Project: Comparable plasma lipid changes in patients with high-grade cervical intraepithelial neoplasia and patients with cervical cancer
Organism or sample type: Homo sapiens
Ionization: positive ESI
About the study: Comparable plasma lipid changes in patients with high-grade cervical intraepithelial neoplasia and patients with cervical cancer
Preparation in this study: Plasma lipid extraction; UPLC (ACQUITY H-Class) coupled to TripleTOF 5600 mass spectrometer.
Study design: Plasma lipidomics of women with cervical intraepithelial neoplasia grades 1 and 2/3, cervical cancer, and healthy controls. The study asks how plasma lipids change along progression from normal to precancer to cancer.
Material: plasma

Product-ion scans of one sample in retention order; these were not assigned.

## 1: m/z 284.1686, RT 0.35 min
<mz>88.111 239.149 239.154 284.168</mz>
<intensity>3198 9999 6396 6396</intensity>

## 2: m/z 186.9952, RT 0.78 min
<mz>88.020 101.112 104.987 104.992 104.996 145.094 186.992 186.996</mz>
<intensity>1102 551 4409 9999 8608 1076 8110 9789</intensity>

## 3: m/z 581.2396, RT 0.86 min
<mz>283.106 283.113 283.122 295.100 295.107 295.119 572.904 581.233 581.240</mz>
<intensity>3942 3427 1056 1572 1572 799 541 9999 9999</intensity>

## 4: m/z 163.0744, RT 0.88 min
<mz>55.029 57.077 89.056 101.096 105.029 105.032 105.036 107.065 107.070 163.072 163.075</mz>
<intensity>543 1087 1684 1684 1087 3315 3315 1087 1684 9999 7226</intensity>

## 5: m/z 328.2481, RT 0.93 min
<mz>269.174 279.229 311.264 328.253</mz>
<intensity>1340 1013 1340 9999</intensity>

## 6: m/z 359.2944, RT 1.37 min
<mz>85.029 159.004 282.997 286.219 297.240 342.105 359.294</mz>
<intensity>980 980 980 980 980 4018 9999</intensity>

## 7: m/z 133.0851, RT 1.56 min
<mz>87.099 87.103 88.022 105.076</mz>
<intensity>9999 9999 5000 5000</intensity>

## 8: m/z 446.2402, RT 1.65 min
<mz>59.062 342.021 429.249 430.084 430.093 446.234 446.246</mz>
<intensity>1961 1961 1961 1961 2942 9999 5101</intensity>

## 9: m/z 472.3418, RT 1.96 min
<mz>135.105 145.102 175.147 308.895 313.230 313.283 329.962 367.995 368.985 395.322 409.925 431.161 449.156 454.126 455.310 455.361 472.340</mz>
<intensity>699 699 699 699 699 699 699 699 699 699 699 699 699 699 699 699 9999</intensity>

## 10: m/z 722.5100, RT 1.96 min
<mz>215.126 300.020 598.750 598.809 598.858 599.352 616.838 722.506</mz>
<intensity>490 490 490 490 490 490 490 9999</intensity>

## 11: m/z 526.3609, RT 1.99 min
<mz>468.284 468.297 468.303 468.312 468.318 468.333 509.388 509.414 526.361</mz>
<intensity>1961 5982 5000 9021 9999 3039 3039 4019 6964</intensity>

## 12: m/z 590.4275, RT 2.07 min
<mz>71.075 133.086 530.183 530.326 573.384 590.421 590.428 590.435</mz>
<intensity>507 507 507 507 1015 9389 9999 5786</intensity>

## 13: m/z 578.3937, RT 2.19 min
<mz>175.097 184.072 520.317 520.327 520.333 520.353 520.366 578.389 578.399</mz>
<intensity>389 778 3191 5175 9999 6342 1985 7548 4357</intensity>

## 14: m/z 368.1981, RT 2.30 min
<mz>88.121 89.111 181.096 217.146 219.989 220.070 220.847 238.129 254.138 267.136 267.155 268.172 281.160 282.894 297.159 368.200</mz>
<intensity>444 444 444 444 444 444 444 444 444 444 444 444 444 444 444 9999</intensity>

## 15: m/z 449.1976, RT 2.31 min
<mz>59.062 59.073 431.336 449.194 449.200</mz>
<intensity>1250 806 847 7904 9999</intensity>

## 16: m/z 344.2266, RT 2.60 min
<mz>177.118 251.003 303.220 327.002 327.008 327.064 327.069 327.074 327.084 327.197 327.202 344.222</mz>
<intensity>1087 1087 1087 2228 2228 1087 2771 3315 2228 3859 9999 5541</intensity>

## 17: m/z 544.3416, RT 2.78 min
<mz>59.061 59.073 419.094 440.878 456.838 458.830 459.157 459.838 481.394 481.909 484.182 486.323 486.884 529.406 542.654 544.341 544.347</mz>
<intensity>1123 724 362 362 362 362 362 362 362 362 362 362 362 724 1123 9999 6664</intensity>

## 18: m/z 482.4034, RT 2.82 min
<mz>59.068 283.174 465.360 465.369 465.381 465.387 465.400 482.402 482.408</mz>
<intensity>444 1378 1378 2710 3156 2710 1378 7245 9999</intensity>

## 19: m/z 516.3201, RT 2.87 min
<mz>486.782 496.311 496.324 496.336 496.346 496.355 516.317 516.323</mz>
<intensity>695 1077 1423 2118 2846 1423 9999 7499</intensity>

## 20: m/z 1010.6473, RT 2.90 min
<mz>991.651 991.674 991.705 1010.638 1010.647</mz>
<intensity>1630 1363 1363 9999 9704</intensity>

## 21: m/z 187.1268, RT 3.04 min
<mz>60.086 83.081 88.026 117.067 145.096 169.092 187.125</mz>
<intensity>511 256 511 256 511 511 9999</intensity>

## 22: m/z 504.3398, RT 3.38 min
<mz>59.064 403.215 445.256 504.335 504.341</mz>
<intensity>444 889 889 8622 9999</intensity>

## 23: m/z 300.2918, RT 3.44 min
<mz>89.059 133.085 177.110 283.160 283.172 283.177 283.182 283.213 300.290</mz>
<intensity>980 1520 1520 1520 9999 5488 6030 1520 6030</intensity>

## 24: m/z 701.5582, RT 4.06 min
<mz>133.085 154.924 701.548 701.559</mz>
<intensity>442 442 9999 8671</intensity>

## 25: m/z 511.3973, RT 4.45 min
<mz>59.065 62.981 320.915 368.221 381.951 406.962 410.172 413.240 414.996 423.208 423.993 429.229 511.400</mz>
<intensity>376 376 376 376 376 376 376 376 376 376 376 376 9999</intensity>

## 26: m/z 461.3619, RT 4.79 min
<mz>177.109 221.135 444.335 445.107 452.837 452.843 452.849 452.855 452.861 453.354 461.358 461.367</mz>
<intensity>1087 1087 1684 1087 1087 3315 2771 3315 1684 2228 9999 7226</intensity>

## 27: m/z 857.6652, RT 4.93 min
<mz>59.066 770.004 786.879 795.695 795.938 798.203 817.685 857.663 857.671</mz>
<intensity>649 649 649 649 649 649 1299 9999 8705</intensity>

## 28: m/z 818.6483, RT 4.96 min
<mz>473.423 757.852 758.050 758.323 758.758 761.754 774.681 801.645 818.648 818.656</mz>
<intensity>606 606 606 1212 606 606 606 1273 9454 9999</intensity>

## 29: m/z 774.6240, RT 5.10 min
<mz>89.064 342.342 730.873 774.614 774.625</mz>
<intensity>481 481 961 8940 9999</intensity>

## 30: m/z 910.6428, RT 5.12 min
<mz>132.151 848.819 910.630 910.647 910.656</mz>
<intensity>446 893 5893 9999 7768</intensity>

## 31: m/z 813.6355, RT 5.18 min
<mz>59.070 751.854 769.608 811.101 811.950 813.630 813.638 813.646</mz>
<intensity>400 800 800 800 840 5761 7919 9999</intensity>

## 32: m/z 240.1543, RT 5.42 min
<mz>127.085 180.973 180.984 198.089 240.155</mz>
<intensity>5773 2816 2816 2113 9999</intensity>

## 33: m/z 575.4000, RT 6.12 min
<mz>59.061 59.068 59.091 88.111 428.928 469.781 471.823 476.925 500.509 513.831 515.103 515.164 531.832 531.874 531.916 575.396 575.403</mz>
<intensity>543 543 543 543 543 543 543 543 543 543 543 543 543 543 543 9999 6088</intensity>

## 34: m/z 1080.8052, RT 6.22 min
<mz>896.076 896.241 965.854 967.436 972.717 975.076 987.757 989.871 1010.295 1052.075 1058.772 1071.096 1077.436 1080.796 1080.806 1080.815</mz>
<intensity>478 478 478 478 478 478 478 478 478 478 478 478 478 8422 9999 4497</intensity>

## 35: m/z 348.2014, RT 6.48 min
<mz>113.059 113.065 159.061 271.185 290.138 331.000 331.013 331.180 348.202</mz>
<intensity>1960 1471 980 980 980 2549 1960 980 9999</intensity>

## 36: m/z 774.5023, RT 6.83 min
<mz>227.110 686.908 752.522 774.501</mz>
<intensity>649 1298 2013 9999</intensity>

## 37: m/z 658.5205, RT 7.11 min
<mz>59.061 497.363 497.372 497.391 497.397 641.510 658.512 658.519 658.530</mz>
<intensity>543 1087 3859 4455 1684 1684 9999 5541 7773</intensity>

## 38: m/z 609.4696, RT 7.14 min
<mz>80.944 355.064 609.462 609.472</mz>
<intensity>543 1087 6684 9999</intensity>

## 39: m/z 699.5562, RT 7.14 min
<mz>59.061 59.065 296.105 449.358 549.886 593.887 595.748 609.441 615.083 615.420 616.331 619.461 639.195 699.550 699.561</mz>
<intensity>515 515 515 515 515 515 515 515 515 515 515 515 515 9999 6337</intensity>

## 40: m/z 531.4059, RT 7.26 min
<mz>59.065 85.100 104.995 105.006 273.186 291.186 345.201 399.041 407.878 411.874 413.263 415.878 425.817 426.328 531.402</mz>
<intensity>490 490 490 490 490 490 490 490 490 490 490 490 490 490 9999</intensity>

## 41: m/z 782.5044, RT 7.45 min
<mz>697.523 697.538 766.538 780.070 782.502 782.514</mz>
<intensity>1192 1774 581 581 9999 7646</intensity>

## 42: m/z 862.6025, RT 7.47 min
<mz>804.540 804.552 804.564 804.572 862.591 862.599 862.612</mz>
<intensity>4541 6811 5312 4907 4943 9999 6850</intensity>

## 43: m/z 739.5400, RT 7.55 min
<mz>104.113 184.077 598.490 652.160 739.539 739.547</mz>
<intensity>787 787 787 787 9999 9761</intensity>

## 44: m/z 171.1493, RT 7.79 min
<mz>55.061 72.048 89.071 112.092 171.150</mz>
<intensity>422 654 422 422 9999</intensity>

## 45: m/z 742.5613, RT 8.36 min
<mz>569.534 570.522 570.535 570.549 570.556 570.562 570.569 742.557</mz>
<intensity>890 1737 9999 8730 6484 3474 3474 6142</intensity>

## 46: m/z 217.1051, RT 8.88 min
<mz>98.978 111.117 129.124 157.027 158.006 158.011 158.022 175.982 199.166 217.106</mz>
<intensity>889 889 889 889 1378 4533 1822 889 889 9999</intensity>

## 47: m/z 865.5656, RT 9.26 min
<mz>605.540 782.556 782.580 807.550 807.583 808.575 865.554 865.562 865.575</mz>
<intensity>2576 3585 3080 2070 3585 2070 9999 6867 4696</intensity>

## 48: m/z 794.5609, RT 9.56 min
<mz>625.534 653.545 758.562 780.526 781.553 782.556 794.554 794.566</mz>
<intensity>769 769 769 769 1961 769 9999 8153</intensity>

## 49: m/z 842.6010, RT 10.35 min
<mz>784.555 784.567 784.579 784.599 842.594</mz>
<intensity>2180 4787 5255 5683 9999</intensity>

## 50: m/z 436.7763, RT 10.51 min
<mz>367.181 367.192 367.200 368.208 436.773 436.779</mz>
<intensity>934 3318 4299 934 9999 5746</intensity>

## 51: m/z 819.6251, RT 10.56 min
<mz>761.553 761.573 761.584 761.596 761.608 819.616 819.628 819.636</mz>
<intensity>1475 2949 3667 4781 2589 9999 8416 7660</intensity>

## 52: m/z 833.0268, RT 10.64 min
<mz>649.546 760.622</mz>
<intensity>6448 9999</intensity>

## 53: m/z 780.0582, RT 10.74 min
<mz>760.552 760.568 760.583 760.595 760.607 780.057 780.065</mz>
<intensity>2383 2851 9999 4299 2851 7148 8129</intensity>

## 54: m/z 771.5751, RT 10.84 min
<mz>760.555 760.570 760.582 760.594 760.613 761.599 771.575 771.586</mz>
<intensity>4016 8163 9999 7499 4253 2842 8271 8739</intensity>

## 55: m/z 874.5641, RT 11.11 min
<mz>787.588 787.603 832.570 832.582 874.560 874.572</mz>
<intensity>1076 2204 2204 2204 9999 8388</intensity>

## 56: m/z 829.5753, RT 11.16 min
<mz>771.582 771.598 771.613 829.567 829.583</mz>
<intensity>2824 5185 5693 9999 7177</intensity>

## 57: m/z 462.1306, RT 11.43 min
<mz>341.013 429.077 429.086 429.098 429.106 445.089 445.110 445.116 445.122 445.131 445.149</mz>
<intensity>2679 3332 4641 4641 2679 2026 8693 9346 9999 7318 2026</intensity>

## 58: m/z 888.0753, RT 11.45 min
<mz>786.563 786.575 786.583 786.591 786.599 786.615 787.586 866.562 888.076</mz>
<intensity>1798 4956 4079 7763 9604 9999 1798 1360 3115</intensity>

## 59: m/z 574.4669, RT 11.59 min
<mz>59.061 59.079 135.109 205.096 267.168 522.778 552.266 556.114 574.465 574.472</mz>
<intensity>2331 752 752 752 752 752 752 752 9999 8418</intensity>

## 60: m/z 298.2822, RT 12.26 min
<mz>150.139 248.237 248.246 256.961 266.250 266.255 280.196 281.100 281.141 298.278</mz>
<intensity>752 752 1542 1165 1165 2293 376 376 376 9999</intensity>

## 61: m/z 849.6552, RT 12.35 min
<mz>166.063 790.497 796.595 796.611 796.627 849.646 849.658</mz>
<intensity>456 913 1872 2329 1872 9999 9086</intensity>

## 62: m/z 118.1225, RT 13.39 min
<mz>58.071 59.070 59.081 72.082 72.088 76.075 86.093 86.096 86.100 86.104 86.107 100.113 101.121 118.123</mz>
<intensity>412 412 412 845 412 412 1257 1897 1463 639 639 412 1052 9999</intensity>

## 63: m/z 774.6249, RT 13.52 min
<mz>184.074 633.564 687.198 693.677 701.562 774.621 774.633</mz>
<intensity>370 741 370 370 370 4665 9999</intensity>

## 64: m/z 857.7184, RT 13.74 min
<mz>799.633 799.641 799.649 799.657 799.665 799.677 799.701 857.716</mz>
<intensity>2903 3750 5039 7094 9999 9677 2903 9838</intensity>

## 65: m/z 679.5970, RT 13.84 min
<mz>59.062 643.531 679.589</mz>
<intensity>2363 576 9999</intensity>

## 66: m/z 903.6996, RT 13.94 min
<mz>903.514 903.565 903.616 903.628 903.637 903.658 903.667 903.683 903.692 903.701 903.713 903.726 903.739 903.781 903.841</mz>
<intensity>826 826 1893 1893 2746 3625 4533 9999 8935 6855 6000 4560 2267 533 533</intensity>

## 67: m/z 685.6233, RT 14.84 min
<mz>439.380 468.415 668.522 685.621</mz>
<intensity>784 1215 784 9999</intensity>

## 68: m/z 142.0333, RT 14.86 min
<mz>58.067 82.013 82.996 83.002 123.957 124.017 124.023 124.033 142.033 142.037</mz>
<intensity>543 1087 3315 1684 1087 2228 1684 1087 9999 6684</intensity>

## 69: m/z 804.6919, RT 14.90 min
<mz>369.335 413.256 804.686 804.694</mz>
<intensity>1191 1191 9941 9999</intensity>

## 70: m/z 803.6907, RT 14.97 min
<mz>59.062 413.268 785.650 803.685 803.693 803.701</mz>
<intensity>575 1178 890 9999 7499 8564</intensity>

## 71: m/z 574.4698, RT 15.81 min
<mz>59.060 59.066 279.165 574.466 574.476</mz>
<intensity>444 889 889 9999 5912</intensity>

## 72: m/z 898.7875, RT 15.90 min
<mz>898.601 898.677 898.694 898.707 898.719 898.732 898.749 898.779 898.787 898.804 898.812 898.825 898.838 898.876 898.923 899.283</mz>
<intensity>1058 1640 2697 5449 3862 9999 6664 7831 6137 8886 8305 5395 2805 2169 1640 1058</intensity>

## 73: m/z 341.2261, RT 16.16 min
<mz>59.061 59.069 341.226</mz>
<intensity>1409 1409 9999</intensity>

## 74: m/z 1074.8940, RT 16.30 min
<mz>997.769 1074.887 1074.901</mz>
<intensity>720 9999 7841</intensity>
